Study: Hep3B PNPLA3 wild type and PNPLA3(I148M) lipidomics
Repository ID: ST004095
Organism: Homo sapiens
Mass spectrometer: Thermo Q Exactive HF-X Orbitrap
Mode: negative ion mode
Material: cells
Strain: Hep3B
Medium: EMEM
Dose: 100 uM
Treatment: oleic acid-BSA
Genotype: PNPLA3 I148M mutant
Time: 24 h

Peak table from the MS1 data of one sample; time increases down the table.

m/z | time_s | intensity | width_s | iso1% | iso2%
302.8273 | 537 | 5.6e4 | 8 | - | -
922.5609 | 537 | 4.6e4 | 13 | - | -
229.1441 | 537 | 4.2e4 | 16 | - | -
829.5912 | 538 | 8.2e4 | 6 | 77 | -
791.6135 | 538 | 6.2e4 | 10 | - | -
620.4505 | 539 | 3.7e5 | 7 | 40 | -
787.5222 | 539 | 3.0e5 | 12 | 52 | 18
1257.7310 | 539 | 8.9e4 | 6 | 63 | -
923.4963 | 539 | 7.4e4 | 16 | - | -
275.0762 | 539 | 6.8e4 | 34 | - | -
766.5244 | 539 | 4.2e4 | 9 | - | -
310.9308 | 540 | 6.4e4 | 40 | - | -
203.0596 | 540 | 5.9e4 | 14 | - | -
430.0688 | 540 | 5.6e4 | 31 | - | -
234.9289 | 540 | 4.3e4 | 13 | - | -
956.5615 | 541 | 6.2e4 | 6 | - | -
706.5032 | 541 | 4.5e4 | 6 | - | -
1053.4525 | 541 | 3.9e4 | 8 | - | -
232.9306 | 541 | 3.7e4 | 18 | - | -
780.4822 | 542 | 1.0e5 | 7 | 68 | -
758.4765 | 542 | 6.5e4 | 14 | - | -
661.5193 | 542 | 5.8e4 | 5 | - | -
242.9943 | 542 | 5.0e4 | 12 | - | -
297.0590 | 542 | 4.5e4 | 11 | - | -
1354.7828 | 543 | 1.8e5 | 7 | 78 | 30
769.5042 | 543 | 6.4e4 | 8 | 70 | -
758.5417 | 543 | 4.9e4 | 6 | - | -
514.8927 | 543 | 4.5e4 | 32 | - | -
744.5934 | 543 | 4.4e4 | 34 | - | -
216.8791 | 543 | 9.3e4 | 78 | - | -
452.9225 | 543 | 3.8e4 | 20 | - | -
815.5600 | 544 | 7.2e4 | 10 | - | -
718.5740 | 545 | 1.3e5 | 9 | - | -
691.5551 | 545 | 6.3e4 | 26 | - | -
857.5197 | 546 | 1.0e5 | 7 | - | -
804.5174 | 546 | 8.7e4 | 7 | 61 | -
823.5331 | 547 | 3.0e5 | 42 | - | -
806.4969 | 547 | 2.2e5 | 9 | 48 | 17
869.5188 | 548 | 2.2e5 | 8 | 52 | -
204.9398 | 549 | 4.5e4 | 29 | - | -
704.4658 | 550 | 4.4e4 | 8 | 69 | -
749.6009 | 551 | 2.2e5 | 14 | - | -
702.5869 | 551 | 1.4e5 | 28 | 33 | -
846.5370 | 551 | 8.4e4 | 11 | - | -
1143.6463 | 551 | 8.4e4 | 5 | - | -
681.6146 | 551 | 6.9e4 | 10 | - | -
1011.4822 | 551 | 6.5e4 | 15 | 48 | -
359.0707 | 551 | 5.8e4 | 59 | - | -
1079.4695 | 551 | 5.0e4 | 15 | - | -
662.4761 | 552 | 1.1e5 | 11 | - | -
790.4851 | 552 | 8.1e4 | 14 | - | -
820.5686 | 552 | 7.5e4 | 16 | - | -
732.5188 | 552 | 6.8e4 | 7 | - | -
791.6130 | 552 | 4.6e4 | 19 | - | -
620.4502 | 552 | 3.9e4 | 5 | - | -
220.8770 | 553 | 9.6e4 | 121 | - | -
943.4954 | 553 | 7.7e4 | 14 | 55 | -
1447.1027 | 553 | 6.4e4 | 8 | - | -
775.6175 | 553 | 6.3e4 | 17 | - | -
1017.4993 | 553 | 6.1e4 | 20 | - | -
1085.4853 | 553 | 3.8e4 | 8 | - | -
795.5869 | 554 | 2.5e5 | 16 | 63 | -
845.5336 | 554 | 1.5e5 | 9 | - | -
949.5117 | 554 | 1.3e5 | 12 | 44 | -
727.5997 | 554 | 1.1e5 | 13 | 56 | -
875.5078 | 554 | 1.1e5 | 11 | 53 | -
750.6051 | 554 | 9.7e4 | 16 | - | -
829.5922 | 554 | 6.8e4 | 11 | - | -
842.5549 | 554 | 6.6e4 | 14 | 54 | -
745.1693 | 554 | 5.2e4 | 5 | - | -
226.9655 | 554 | 4.7e4 | 46 | - | -
863.5044 | 554 | 6.1e4 | 5 | - | -
739.6526 | 554 | 5.3e4 | 12 | - | -
829.5126 | 554 | 4.6e4 | 6 | - | -
802.4643 | 554 | 4.6e4 | 5 | - | -
250.9644 | 554 | 4.5e4 | 41 | - | -
1147.4579 | 554 | 4.0e4 | 9 | - | -
483.4417 | 554 | 3.7e4 | 28 | - | -
792.5394 | 555 | 7.9e4 | 27 | - | -
1446.1001 | 555 | 6.3e4 | 6 | - | -
868.5705 | 555 | 5.8e4 | 15 | - | -
295.2277 | 555 | 4.8e4 | 15 | - | -
784.5191 | 555 | 4.6e4 | 5 | - | -
722.4604 | 555 | 4.2e4 | 5 | - | -
1018.5011 | 555 | 4.0e4 | 15 | - | -
716.5317 | 556 | 8.6e4 | 10 | 51 | -
859.5300 | 556 | 5.2e4 | 13 | - | -
383.3529 | 556 | 4.8e4 | 18 | - | -
791.4882 | 556 | 3.9e4 | 15 | - | -
657.4988 | 557 | 1.1e5 | 6 | 46 | -
810.5309 | 557 | 9.9e4 | 11 | 69 | -
749.5620 | 557 | 5.1e4 | 12 | - | -
898.5602 | 558 | 1.3e5 | 11 | 52 | -
831.5024 | 558 | 6.0e4 | 12 | - | -
348.9538 | 558 | 5.8e4 | 12 | - | -
590.4189 | 558 | 3.9e4 | 7 | - | -
858.5215 | 559 | 5.5e4 | 12 | - | -
1054.6534 | 560 | 2.8e5 | 6 | 67 | 25
559.4002 | 560 | 8.5e4 | 8 | - | -
634.4453 | 560 | 6.1e4 | 7 | - | -
629.4421 | 560 | 4.5e4 | 12 | - | -
679.4726 | 560 | 4.4e4 | 5 | - | -
815.5624 | 560 | 4.0e4 | 15 | - | -
678.4712 | 563 | 4.4e4 | 10 | - | -
839.5056 | 564 | 6.9e4 | 9 | - | -
746.4996 | 564 | 3.8e4 | 10 | - | -
916.5322 | 564 | 1.0e5 | 13 | - | -
1287.7423 | 564 | 6.6e4 | 5 | - | -
894.5861 | 564 | 3.9e4 | 8 | - | -
304.9138 | 565 | 4.3e4 | 17 | - | -
285.2069 | 565 | 3.9e4 | 16 | - | -
234.9290 | 565 | 3.8e4 | 14 | - | -
1086.6792 | 566 | 1.0e5 | 5 | 56 | -
797.5337 | 567 | 3.0e5 | 7 | - | -
754.5042 | 567 | 1.1e5 | 6 | - | -
763.5044 | 567 | 9.8e4 | 13 | - | -
918.5458 | 567 | 6.9e4 | 12 | - | -
840.5087 | 567 | 4.7e4 | 8 | - | -
356.1438 | 567 | 4.5e4 | 34 | - | -
946.4582 | 567 | 4.5e4 | 15 | - | -
984.5198 | 567 | 3.9e4 | 9 | - | -
227.9815 | 567 | 3.8e4 | 14 | - | -
689.4951 | 568 | 9.3e4 | 18 | - | -
836.5454 | 568 | 9.0e4 | 15 | 63 | -
952.4749 | 568 | 6.9e4 | 17 | 57 | -
917.5363 | 568 | 6.7e4 | 10 | - | -
816.5009 | 569 | 2.8e5 | 16 | - | -
771.5665 | 569 | 2.3e5 | 11 | 44 | 16
742.5488 | 569 | 2.0e5 | 9 | 36 | -
884.4882 | 570 | 1.2e5 | 14 | - | -
369.3371 | 570 | 3.8e4 | 11 | - | -
212.9644 | 571 | 5.0e4 | 25 | - | -
401.0823 | 571 | 4.2e4 | 66 | - | -
483.4416 | 571 | 4.0e4 | 22 | - | -
728.6026 | 571 | 3.7e4 | 10 | 74 | -
688.4916 | 572 | 2.6e5 | 15 | - | -
817.5046 | 572 | 1.3e5 | 14 | 38 | -
608.4508 | 572 | 1.2e5 | 8 | - | -
1043.5093 | 572 | 7.7e4 | 5 | - | -
242.9944 | 572 | 5.9e4 | 28 | - | -
236.1051 | 572 | 4.3e4 | 25 | - | -
975.5215 | 573 | 1.3e5 | 5 | 48 | -
540.4634 | 573 | 5.5e4 | 5 | - | -
783.5865 | 573 | 4.0e4 | 16 | - | -
885.4922 | 574 | 5.5e4 | 15 | - | -
828.4793 | 574 | 2.0e5 | 7 | 51 | -
896.4664 | 574 | 7.5e4 | 6 | - | -
721.5503 | 575 | 3.6e5 | 10 | 38 | 11
706.4663 | 575 | 2.0e5 | 9 | 36 | -
878.4718 | 575 | 5.1e4 | 15 | - | -
866.5162 | 575 | 3.8e4 | 16 | - | -
564.4031 | 576 | 3.3e5 | 8 | 37 | -
660.4610 | 576 | 2.3e5 | 15 | 36 | -
486.9966 | 576 | 4.2e4 | 47 | - | -
666.4923 | 577 | 5.2e4 | 8 | - | -
514.8931 | 577 | 4.2e4 | 6 | - | -
818.5550 | 578 | 6.7e4 | 15 | - | -
935.5870 | 579 | 6.8e4 | 5 | - | -
791.6124 | 579 | 4.9e4 | 9 | - | -
874.5607 | 580 | 2.0e5 | 11 | 58 | 19
244.9851 | 580 | 1.3e5 | 137 | - | -
978.4927 | 580 | 6.1e4 | 7 | - | -
211.0971 | 580 | 5.4e4 | 22 | - | -
1046.4805 | 580 | 4.3e4 | 6 | - | -
1019.2206 | 581 | 8.8e4 | 5 | 57 | -
652.4561 | 581 | 5.3e4 | 11 | - | -
782.4970 | 581 | 3.9e4 | 15 | - | -
952.2346 | 582 | 1.5e5 | 5 | 77 | 34
922.4837 | 582 | 8.1e4 | 5 | - | -
854.4952 | 583 | 1.9e5 | 7 | 65 | -
951.2339 | 583 | 1.4e5 | 8 | - | -
836.5281 | 583 | 6.3e4 | 5 | - | -
990.4690 | 583 | 5.0e4 | 4 | - | -
249.9779 | 584 | 2.2e5 | 3 | - | -
236.9297 | 584 | 7.2e4 | 8 | - | -
804.5753 | 584 | 6.1e4 | 11 | - | -
1084.6642 | 584 | 3.0e5 | 7 | 50 | 20
573.4162 | 584 | 1.6e5 | 10 | - | -
407.1685 | 584 | 1.1e5 | 58 | - | -
269.2121 | 584 | 4.9e4 | 8 | - | -
780.5183 | 585 | 1.5e5 | 6 | - | -
827.5545 | 585 | 9.2e4 | 11 | - | -
271.2279 | 585 | 5.9e4 | 28 | - | -
530.3097 | 585 | 4.5e4 | 11 | - | -
1225.7395 | 586 | 2.0e5 | 5 | - | -
693.4713 | 586 | 1.6e5 | 6 | 41 | -
892.5313 | 586 | 9.9e4 | 11 | - | -
227.0921 | 586 | 6.3e4 | 10 | - | -
863.5089 | 586 | 5.1e4 | 7 | - | -
202.9283 | 586 | 3.9e4 | 36 | - | -
1339.7340 | 587 | 2.2e5 | 5 | 50 | 40
795.6346 | 587 | 2.0e5 | 69 | - | -
214.4239 | 587 | 1.8e5 | 10 | - | -
993.4937 | 587 | 1.6e5 | 6 | 58 | -
869.5253 | 587 | 1.4e5 | 4 | - | -
820.5188 | 587 | 9.9e4 | 9 | - | -
574.4194 | 587 | 7.7e4 | 8 | - | -
236.1051 | 587 | 7.5e4 | 6 | - | -
759.5188 | 588 | 3.4e5 | 9 | 40 | -
910.5040 | 588 | 1.2e5 | 13 | - | -
